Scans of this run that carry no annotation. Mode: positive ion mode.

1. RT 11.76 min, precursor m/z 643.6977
strong (>30%): 133.091 175.137 366.233 367.230 431.282 438.294 446.291 447.298 467.307 468.307 482.315 489.328 525.352 577.375 640.413 640.910 641.428 641.678 641.937
medium (5-30%): 87.050 389.254 409.272 453.294 505.333 518.346 548.367 554.372 583.393

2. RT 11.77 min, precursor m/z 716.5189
strong (>30%): 117.096 409.272 438.291 447.295 467.310 714.478 714.729 714.982
medium (5-30%): 115.080 175.137 233.179 351.228 371.245 380.249 389.253 409.773 438.791 467.812 496.332 496.835 505.337 525.351 554.371 554.879 563.379 621.422 679.460 703.724

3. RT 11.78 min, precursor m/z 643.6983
strong (>30%): 117.095 409.270 432.270 438.291 447.302 467.810 483.306 489.325 496.335 496.838 512.336 525.355 526.349 547.375 569.382 640.411 640.921 641.426
medium (5-30%): 99.086 373.238 380.258 381.244 402.261 467.315 468.312 554.380 555.374 576.382

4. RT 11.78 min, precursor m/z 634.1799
strong (>30%): 634.182
medium (5-30%): 90.982 158.969 226.957 631.411 632.414
weak (<5%): 175.140 373.244 381.239 403.757 424.277 431.294 461.296 467.315 467.815 468.302 490.317 496.333 497.329 505.338 511.341 525.352 554.383 562.379 606.403 609.384 623.400 631.181

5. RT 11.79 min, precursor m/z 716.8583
strong (>30%): 117.096 389.253 409.271 438.292 447.297 467.315 496.332 505.339 563.380 714.481 714.734 714.984 715.235
medium (5-30%): 99.086 175.137 186.130 233.180 351.233 380.250 380.754 438.795 467.816 496.838 525.355 525.859 554.376 621.418 679.465

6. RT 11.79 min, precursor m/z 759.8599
strong (>30%): 759.859
medium (5-30%): 438.292 489.322 740.176 740.514 740.844
weak (<5%): 117.096 175.140 233.177 373.241 380.248 389.255 402.265 431.286 447.293 460.302 467.314 496.334 505.341 518.348 518.853 525.351 547.368 679.464 723.490 737.504 741.182 756.505

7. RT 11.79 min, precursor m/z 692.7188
strong (>30%): 692.719
medium (5-30%): 117.096 175.138 226.955 371.247 388.250 410.261 432.272 438.293 446.291 461.296 467.309 468.305 482.313 490.320 504.338 525.349 548.366 577.381 621.426 642.426 677.941 678.452 688.953 689.214 689.464 689.726 690.454

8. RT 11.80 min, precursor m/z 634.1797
strong (>30%): 634.179
medium (5-30%): 158.970 226.956 631.406
weak (<5%): 87.048 117.097 373.743 405.252 409.272 417.274 431.283 431.794 432.273 447.295 460.302 496.331 496.840 497.333 505.341 519.329 525.362 554.379 569.373 583.898 609.389 630.673 631.173 632.412

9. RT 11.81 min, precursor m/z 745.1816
strong (>30%): 725.500 725.836 726.170 745.183
medium (5-30%): 175.138 380.253 389.252 409.270 438.295 447.296 467.309 496.332 505.337 525.355 621.422 679.461 725.753 726.504 726.838 737.504 741.179 741.514 741.850
weak (<5%): 117.096 525.859 583.397 727.172 743.259

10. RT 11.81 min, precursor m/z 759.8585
strong (>30%): 759.859
medium (5-30%): 467.312 489.327 496.329 740.178 740.510
weak (<5%): 99.087 117.097 175.138 186.128 373.243 380.249 389.251 402.263 431.284 433.279 438.292 460.305 467.815 491.322 496.837 505.336 518.342 518.852 525.352 723.489 737.506 740.844

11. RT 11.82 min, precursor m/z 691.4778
strong (>30%): 688.962 689.213 689.457 689.713
medium (5-30%): 115.081 117.096 133.090 175.135 389.253 410.268 431.278 438.294 439.282 447.293 461.296 468.305 482.319 496.332 497.324 505.333 525.861 533.355 533.858 554.375 562.369 642.423 670.953 691.468

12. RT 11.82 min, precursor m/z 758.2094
strong (>30%): 99.087 115.081 117.097 157.127 175.136 380.252 389.255 402.262 431.283 438.292 447.293 460.308 467.315 489.327 496.332 505.339 518.346 525.358 621.419 679.461 737.506 740.173 740.508 754.521 754.854 755.185 755.521 755.854

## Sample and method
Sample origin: Mus musculus
Acquired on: impact
Preparation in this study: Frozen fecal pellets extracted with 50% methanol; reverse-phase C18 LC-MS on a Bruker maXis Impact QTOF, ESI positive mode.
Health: Chagas disease (infected)
Latitude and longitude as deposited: 32.84 N, 117.26 W
Infection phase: post
Time: day 64 post-infection
Material: feces
Treatment: Trypanosoma cruzi infection (CL+Luc)
Method: LC-MS C18 positive ESI, maXis Impact
Extract: 50% methanol
Keywords: Chagas, fecal, Trypanosoma cruzi
Repository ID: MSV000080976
